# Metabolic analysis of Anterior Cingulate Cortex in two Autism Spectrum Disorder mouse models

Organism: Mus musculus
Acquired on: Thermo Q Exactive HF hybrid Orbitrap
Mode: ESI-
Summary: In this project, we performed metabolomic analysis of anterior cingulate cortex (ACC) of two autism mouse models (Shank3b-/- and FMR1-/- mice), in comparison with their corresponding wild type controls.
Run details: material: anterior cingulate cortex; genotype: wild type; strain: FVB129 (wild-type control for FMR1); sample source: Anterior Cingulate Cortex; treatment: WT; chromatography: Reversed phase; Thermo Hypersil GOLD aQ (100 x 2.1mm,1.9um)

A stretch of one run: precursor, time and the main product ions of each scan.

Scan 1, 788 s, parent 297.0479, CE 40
data <- data.frame(mz = c(74.991, 103.918, 149.010, 264.986, 297.047),
  intensity = c(999, 958, 6128, 1844, 10000))

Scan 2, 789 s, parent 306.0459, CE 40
data <- data.frame(mz = c(130.018, 131.014, 174.024, 175.021, 210.175, 244.028, 262.039, 288.036, 302.307, 306.044),
  intensity = c(1615, 3269, 9385, 8398, 687, 1843, 1456, 10000, 925, 2844))

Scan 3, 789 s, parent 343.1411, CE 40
data <- data.frame(mz = c(99.927, 141.929, 142.925, 177.904, 194.907, 302.308, 343.141),
  intensity = c(2837, 4644, 6465, 5312, 1509, 1725, 10000))

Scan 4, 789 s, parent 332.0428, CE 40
data <- data.frame(mz = c(110.901, 142.925, 183.934, 188.941, 288.036, 314.032, 332.041),
  intensity = c(1992, 10000, 2178, 2194, 3440, 5898, 5352))

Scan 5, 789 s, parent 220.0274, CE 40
data <- data.frame(mz = c(87.007, 88.006, 89.003, 117.929, 118.926, 119.925, 143.926, 176.021, 202.016, 202.850, 220.027),
  intensity = c(175, 308, 826, 289, 187, 131, 346, 199, 264, 191, 10000))

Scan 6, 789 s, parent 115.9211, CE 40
data <- data.frame(mz = c(99.926, 115.921),
  intensity = c(3962, 10000))

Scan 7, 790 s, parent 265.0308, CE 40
data <- data.frame(mz = c(131.014, 133.010, 142.925, 209.810, 221.024, 245.024, 247.020, 265.031),
  intensity = c(2666, 10000, 852, 438, 2759, 685, 1288, 3186))

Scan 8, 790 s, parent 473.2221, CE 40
data <- data.frame(mz = c(51.903, 149.133, 166.192, 203.962),
  intensity = c(7109, 10000, 7134, 8345))

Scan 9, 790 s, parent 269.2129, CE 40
data <- data.frame(mz = c(78.263, 269.214),
  intensity = c(214, 10000))

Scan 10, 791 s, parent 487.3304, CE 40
data <- data.frame(mz = c(138.928, 157.691, 242.490, 387.574, 428.127, 487.329),
  intensity = c(5474, 5527, 7422, 6118, 5923, 10000))

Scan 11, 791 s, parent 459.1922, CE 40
data <- data.frame(mz = c(154.948, 170.994, 243.140, 279.292, 302.281, 302.317, 399.173),
  intensity = c(10000, 2798, 2771, 2666, 8955, 4766, 4390))

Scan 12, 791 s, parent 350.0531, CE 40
data <- data.frame(mz = c(175.952, 218.034, 219.026, 230.038, 258.127, 325.008, 332.040),
  intensity = c(6279, 9033, 10000, 7251, 6147, 6772, 7749))

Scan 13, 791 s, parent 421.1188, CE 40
data <- data.frame(mz = c(57.363, 81.456, 83.357, 157.216, 389.011, 421.118),
  intensity = c(2246, 2451, 2089, 2357, 2520, 10000))

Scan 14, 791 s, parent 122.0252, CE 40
data <- data.frame(mz = c(66.035, 94.030, 122.025),
  intensity = c(3220, 10000, 8379))

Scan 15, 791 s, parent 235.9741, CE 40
data <- data.frame(mz = c(59.014, 191.985, 235.974),
  intensity = c(10000, 838, 473))

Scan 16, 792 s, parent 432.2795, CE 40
data <- data.frame(mz = c(80.965, 142.926, 172.954, 235.127, 432.278),
  intensity = c(10000, 1353, 1360, 1305, 3489))

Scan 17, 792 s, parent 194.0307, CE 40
data <- data.frame(mz = c(130.019, 176.896, 188.896),
  intensity = c(8660, 10000, 7343))

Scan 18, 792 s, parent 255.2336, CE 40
data <- data.frame(mz = c(63.808, 255.234),
  intensity = c(115, 10000))

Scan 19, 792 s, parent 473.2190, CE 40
data <- data.frame(mz = c(59.014, 69.406, 154.469, 175.230),
  intensity = c(10000, 7505, 7446, 7974))

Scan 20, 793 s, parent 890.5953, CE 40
data <- data.frame(mz = c(64.930, 137.676, 189.884, 281.249),
  intensity = c(8032, 8867, 8120, 10000))

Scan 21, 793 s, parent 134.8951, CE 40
data <- data.frame(mz = c(99.926, 120.978, 134.895),
  intensity = c(521, 73, 10000))

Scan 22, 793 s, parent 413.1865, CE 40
data <- data.frame(mz = c(154.948, 168.964, 186.975, 302.284, 381.161, 413.185),
  intensity = c(2136, 10000, 546, 583, 543, 1447))

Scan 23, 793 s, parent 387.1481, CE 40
data <- data.frame(mz = c(60.937, 84.057, 101.074, 101.124, 104.131, 109.024, 116.929, 237.010, 387.146),
  intensity = c(2039, 2192, 2546, 2032, 2629, 2345, 10000, 2517, 2773))

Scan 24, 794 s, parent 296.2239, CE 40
data <- data.frame(mz = c(85.969, 86.074, 91.095, 91.862, 97.017, 230.932, 257.093, 266.068, 278.213, 296.226),
  intensity = c(2279, 2360, 2461, 2303, 3169, 2405, 2268, 2463, 3782, 10000))

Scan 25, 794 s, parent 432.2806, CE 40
data <- data.frame(mz = c(59.626, 64.705, 80.965, 99.453, 116.354, 117.670, 266.646, 432.280),
  intensity = c(1180, 1190, 10000, 1104, 1033, 1019, 1183, 2302))

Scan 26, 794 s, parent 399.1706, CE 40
data <- data.frame(mz = c(154.948, 172.958, 399.170),
  intensity = c(10000, 729, 1183))

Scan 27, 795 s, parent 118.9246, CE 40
data <- data.frame(mz = c(99.926, 99.939, 101.924, 101.931, 102.930, 118.925),
  intensity = c(157, 52, 359, 72, 66, 10000))

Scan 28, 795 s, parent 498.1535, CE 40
data <- data.frame(mz = c(204.977, 207.759, 302.287, 365.989, 394.147, 438.132, 456.141),
  intensity = c(2649, 2610, 3728, 2751, 3105, 5068, 10000))

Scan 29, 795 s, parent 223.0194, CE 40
data <- data.frame(mz = c(86.726, 109.992, 131.226, 167.682, 179.012, 223.020),
  intensity = c(1033, 1036, 946, 1055, 1620, 10000))

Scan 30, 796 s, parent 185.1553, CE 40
data <- data.frame(mz = c(185.116, 185.155, 185.205),
  intensity = c(203, 10000, 100))

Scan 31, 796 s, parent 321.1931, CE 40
data <- data.frame(mz = c(74.991, 76.970, 94.981, 134.994, 136.974, 149.010, 150.989, 152.968, 287.151, 303.182, 304.183, 305.161, 321.193),
  intensity = c(371, 4263, 833, 419, 257, 177, 862, 360, 600, 4326, 218, 630, 10000))

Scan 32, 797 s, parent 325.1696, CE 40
data <- data.frame(mz = c(96.960, 134.008, 159.030, 166.107, 200.103, 307.141, 325.170),
  intensity = c(5073, 1017, 1043, 1021, 1113, 1885, 10000))

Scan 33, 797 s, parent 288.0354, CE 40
data <- data.frame(mz = c(55.327, 78.419, 84.509, 103.859, 125.698, 142.926, 288.036),
  intensity = c(831, 1011, 970, 1070, 925, 2194, 10000))

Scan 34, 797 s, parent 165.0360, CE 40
data <- data.frame(mz = c(86.938, 118.925, 145.030, 146.030),
  intensity = c(2681, 5020, 10000, 2683))

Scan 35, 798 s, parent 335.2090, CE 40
data <- data.frame(mz = c(54.933, 60.975, 76.970, 80.965, 90.986, 94.981, 108.996, 134.995, 136.974, 142.925, 165.005, 287.153, 302.295, 303.182, 303.218, 319.180, 321.195, 335.210),
  intensity = c(268, 366, 438, 2218, 624, 421, 1738, 890, 495, 451, 598, 876, 576, 6060, 459, 479, 657, 10000))

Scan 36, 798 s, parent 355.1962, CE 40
data <- data.frame(mz = c(86.947, 107.925, 183.013, 281.147, 355.196),
  intensity = c(786, 701, 5430, 889, 10000))

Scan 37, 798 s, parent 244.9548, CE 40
data <- data.frame(mz = c(142.925, 143.925, 244.955),
  intensity = c(10000, 848, 4963))

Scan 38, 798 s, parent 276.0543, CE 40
data <- data.frame(mz = c(130.018, 131.014, 132.013, 142.926, 143.925, 144.033, 145.030, 232.048, 258.045, 258.073, 276.054),
  intensity = c(8408, 10000, 1097, 1801, 1852, 3979, 4905, 2363, 1682, 853, 4785))

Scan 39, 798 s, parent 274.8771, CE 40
data <- data.frame(mz = c(66.976, 129.021, 130.018, 131.014, 142.925, 144.033, 145.031, 194.157, 228.098, 231.051, 242.851, 260.862),
  intensity = c(775, 2198, 4817, 2008, 10000, 1848, 778, 735, 873, 1573, 2727, 3882))

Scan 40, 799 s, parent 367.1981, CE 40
data <- data.frame(mz = c(101.141, 142.926, 219.884, 235.774, 265.193),
  intensity = c(8057, 7607, 8125, 6743, 10000))
